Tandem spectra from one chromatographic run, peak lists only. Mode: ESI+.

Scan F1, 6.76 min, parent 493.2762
(83.0592,499) (90.9762,641) (158.9623,940) (230.2485,612) (242.8503,513) (244.8644,570) (280.2614,456) (303.1533,570) (321.1745,456) (337.7525,1025) (384.1373,484) (436.2224,456) (437.2142,1011) (455.3442,513) (490.3472,527) (491.3192,698) (491.3611,413) (493.2752,10000)

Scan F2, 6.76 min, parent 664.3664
(158.9637,493) (159.9707,528) (184.8868,1256) (200.9534,1643) (226.9512,2089) (229.0808,622) (243.0596,481) (252.8823,1702) (311.2903,845) (312.2891,516) (320.8593,575) (322.0940,610) (323.2092,481) (346.7786,563) (388.8466,610) (547.3134,739) (608.3154,775) (664.3669,10000)

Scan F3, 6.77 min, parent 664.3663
(90.9742,516) (200.9559,516) (266.1101,398) (288.8074,311) (299.1881,286) (320.8605,460) (325.2305,305) (335.0517,286) (348.7831,292) (357.2234,280) (473.1453,274) (546.3027,2251) (590.2863,317) (608.3156,417) (609.3111,522) (621.3724,423) (646.3760,435) (664.3665,10000)

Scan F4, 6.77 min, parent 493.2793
(166.0002,1320) (184.8884,1298) (218.9172,917) (242.8558,828) (255.0838,872) (274.0097,716) (283.2668,716) (297.1269,739) (313.8394,1006) (351.2962,939) (362.2114,760) (377.2489,1141) (418.2556,984) (426.2348,828) (437.2128,4026) (440.0626,1410) (491.3008,1387) (493.2804,10000)

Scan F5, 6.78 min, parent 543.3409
(90.9799,462) (128.9513,523) (184.8875,494) (200.9511,1703) (226.8778,478) (256.2566,429) (294.8602,515) (351.1809,388) (407.2403,10000) (408.2462,2786) (409.2411,335) (476.2961,502) (543.3400,3325)

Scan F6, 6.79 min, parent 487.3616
(90.9770,2595) (106.0331,618) (148.0273,385) (149.0200,453) (158.9690,934) (211.0718,522) (226.9522,646) (228.2278,1058) (235.2011,494) (284.8281,1099) (286.8113,357) (290.1001,481) (301.2075,632) (303.1902,646) (386.2085,522) (401.2987,494) (485.1267,2129) (487.3636,10000)

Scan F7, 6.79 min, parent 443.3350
(128.9513,288) (158.9682,338) (163.0921,260) (169.8698,225) (183.1526,218) (184.9785,225) (218.1426,204) (232.1404,323) (237.1625,246) (262.8694,232) (274.0777,260) (287.1654,260) (366.9194,323) (371.1631,338) (398.3000,211) (429.0880,190) (441.2201,225) (443.3335,10000)

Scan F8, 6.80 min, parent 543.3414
(200.9506,1736) (252.8759,316) (407.2420,10000) (408.2421,2593) (409.2532,467) (474.2801,470) (476.2979,2150) (487.2687,352) (543.3417,4590)

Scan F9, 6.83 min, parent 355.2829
(80.9467,405) (83.0522,490) (90.9760,1544) (97.0623,362) (101.0410,383) (103.0207,682) (107.0856,415) (115.0578,490) (120.0562,373) (133.0719,778) (158.9589,426) (177.1654,405) (178.8351,341) (244.0753,415) (295.2534,426) (299.1699,373) (308.0805,458) (355.2800,10000)

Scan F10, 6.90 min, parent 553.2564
(83.0607,189) (128.9545,267) (133.0639,178) (158.9704,196) (215.1860,178) (219.8376,210) (276.9469,164) (298.3529,334) (332.2397,203) (405.1733,235) (407.2366,313) (419.1796,1031) (420.1818,352) (519.3273,164) (550.6261,3533) (551.3622,213) (551.6317,1121) (553.2562,10000)

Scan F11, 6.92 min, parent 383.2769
(121.0675,820) (148.9820,597) (193.0251,431) (200.0580,347) (364.1409,500) (381.1791,500) (381.3009,555) (383.2771,10000)

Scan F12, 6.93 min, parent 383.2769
(216.9248,668) (246.0775,1626) (281.1913,1025) (281.2207,535) (315.1941,1091) (325.1302,1158) (356.2575,1002) (383.2744,10000)

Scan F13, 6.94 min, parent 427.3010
(79.0536,753) (90.9756,4402) (151.1349,497) (158.9632,5103) (184.8879,908) (189.0134,616) (226.9511,4915) (227.1564,616) (246.8413,582) (254.1302,599) (302.1400,702) (311.1632,634) (320.8686,582) (361.0427,753) (385.1814,616) (425.2204,668) (425.2909,5532) (427.3047,10000)

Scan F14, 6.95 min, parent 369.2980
(128.9546,984) (158.9609,578) (181.0022,516) (184.8872,1891) (185.8905,438) (233.0235,609) (307.2268,531) (350.3519,500) (369.2997,10000)

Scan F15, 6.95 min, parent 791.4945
(107.9723,278) (174.9565,284) (200.9540,434) (226.9474,255) (242.8429,255) (276.9544,255) (310.9278,243) (320.8614,284) (385.0395,278) (425.1451,289) (515.3115,318) (538.2355,278) (648.3923,255) (735.4302,365) (735.4523,457) (736.4313,312) (788.6204,428) (791.4927,10000)

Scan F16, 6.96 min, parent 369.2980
(123.1184,678) (183.0031,600) (184.8898,965) (185.8829,456) (198.9960,378) (237.1070,469) (242.1036,535) (254.2023,274) (267.1408,443) (282.2827,665) (285.0030,313) (309.1626,639) (369.2975,10000)

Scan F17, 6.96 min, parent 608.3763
(83.0599,388) (200.9534,10000) (202.9512,348) (226.9532,899) (336.9300,2031) (337.9304,407) (404.9182,1019) (407.2416,656) (436.2639,333) (472.8982,348) (605.3915,532) (608.3779,8276)

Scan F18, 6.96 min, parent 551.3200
(90.9789,450) (133.0642,430) (140.9747,764) (200.9557,482) (276.1661,566) (281.0195,618) (284.1456,503) (294.1712,419) (298.3479,984) (299.3090,670) (324.1612,471) (400.2876,503) (418.2010,461) (423.1308,409) (437.2787,744) (495.2544,2042) (500.9310,513) (551.3163,10000)

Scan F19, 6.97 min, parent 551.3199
(90.9760,475) (148.9869,454) (163.0728,287) (186.8838,381) (246.0669,274) (294.1702,374) (298.3446,1042) (393.1887,401) (418.2066,401) (419.1769,622) (437.2907,354) (438.2381,361) (439.2027,307) (462.2848,361) (467.2707,301) (482.2728,428) (495.2521,949) (551.3209,10000)

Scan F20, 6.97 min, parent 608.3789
(90.9723,467) (128.9480,418) (200.9525,10000) (226.9541,929) (336.9283,2803) (404.9178,409) (407.2438,350) (472.8998,326) (552.3098,379) (561.8088,341) (605.4022,443) (605.8964,326) (608.3763,4736)

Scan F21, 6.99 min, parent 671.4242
(90.9792,384) (158.9681,732) (200.9538,2286) (226.9509,568) (264.9306,746) (268.9338,469) (279.1532,1591) (360.2081,916) (400.8589,362) (408.2454,405) (464.3188,376) (509.7995,362) (563.5486,412) (615.3645,1158) (616.3481,405) (654.4402,376) (669.4064,1086) (671.4242,10000)

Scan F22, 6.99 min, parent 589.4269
(90.9755,1025) (138.0641,959) (158.9656,736) (184.8907,1840) (198.0889,618) (200.9563,1393) (250.1811,946) (252.8776,2129) (265.1007,644) (279.1243,630) (279.1566,8711) (289.1319,605) (297.1642,630) (320.8641,1157) (376.3315,644) (530.3967,644) (554.3694,723) (589.4315,10000)

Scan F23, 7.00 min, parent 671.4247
(83.0586,617) (128.9525,984) (151.0735,406) (170.0547,389) (200.9524,1824) (226.9493,884) (264.9265,1051) (279.1624,690) (360.2148,4678) (361.2197,1897) (407.2410,4316) (408.2454,1541) (485.2340,389) (604.3776,462) (615.3683,1135) (616.3752,768) (669.4102,1040) (671.4232,10000)

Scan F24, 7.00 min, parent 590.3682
(83.0116,960) (138.0663,1041) (151.0767,1789) (158.9676,1090) (169.0806,943) (182.8922,894) (250.8828,911) (252.8763,5041) (279.1587,10000) (280.1640,1431) (320.8595,3155) (324.9854,1105) (407.2451,3805) (413.1790,911) (417.3615,1041) (501.3007,878) (522.3237,1008) (590.3654,8116)

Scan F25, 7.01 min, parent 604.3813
(81.0320,145) (128.9555,262) (130.9666,162) (158.9609,284) (184.8852,135) (200.9528,2218) (226.9473,199) (279.1584,229) (295.3151,142) (336.9274,431) (399.1823,152) (546.2929,184) (546.3297,142) (548.3214,1154) (549.3223,428) (600.4100,145) (602.3654,1141) (604.3810,10000)

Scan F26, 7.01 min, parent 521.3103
(158.9657,658) (179.9019,413) (184.8954,936) (202.1251,396) (211.1023,371) (216.9214,582) (226.9510,363) (238.1153,455) (247.1017,363) (297.1276,379) (299.3526,413) (421.1501,405) (435.2388,430) (453.2307,506) (461.2481,413) (465.2426,1534) (467.2779,860) (521.3052,10000)

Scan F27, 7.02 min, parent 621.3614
(158.9648,294) (290.9277,302) (309.9492,290) (351.9623,388) (393.9713,611) (415.9680,392) (455.9935,375) (457.9823,274) (475.9934,440) (477.9898,1041) (519.2935,755) (521.3097,1317) (522.3159,286) (540.0033,2739) (541.0159,337) (558.0131,1098) (565.3002,526) (621.3605,10000)

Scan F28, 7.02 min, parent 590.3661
(123.0392,999) (151.0763,2146) (165.0533,782) (184.8878,1664) (252.8728,3811) (266.1486,2479) (279.1574,10000) (280.1603,1880) (320.8679,1265) (355.1594,865) (407.2357,3445) (408.2381,1930) (435.2278,1531) (436.2510,1365) (521.3176,3027) (523.3263,2678) (588.3309,832) (590.3604,2861)

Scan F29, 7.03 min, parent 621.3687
(125.9982,132) (158.9669,149) (331.9565,184) (351.9672,190) (393.9744,232) (415.9755,165) (455.9921,337) (475.9985,362) (477.9926,560) (478.9967,179) (519.2994,497) (520.3001,164) (521.3139,980) (522.3195,354) (540.0099,1837) (558.0232,563) (565.3074,294) (621.3681,10000)

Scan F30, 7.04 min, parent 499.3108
(90.9770,3877) (158.9652,2223) (167.0696,335) (169.0525,364) (177.0654,267) (179.0351,370) (182.8954,347) (184.8896,722) (195.0698,534) (221.0492,563) (223.0617,296) (226.9532,2888) (252.8809,273) (435.2466,318) (436.2455,364) (437.2517,307) (497.2874,540) (499.3086,10000)

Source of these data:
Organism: Cutibacterium acnes
Mass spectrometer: maXis
Study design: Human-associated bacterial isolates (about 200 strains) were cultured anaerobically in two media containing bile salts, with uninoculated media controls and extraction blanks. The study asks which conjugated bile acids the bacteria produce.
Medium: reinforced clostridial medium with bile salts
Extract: methanol
Material: bacterial culture
Time: 72 h anaerobic incubation
Strain: Propionibacterium acnes HL110PA3
Method: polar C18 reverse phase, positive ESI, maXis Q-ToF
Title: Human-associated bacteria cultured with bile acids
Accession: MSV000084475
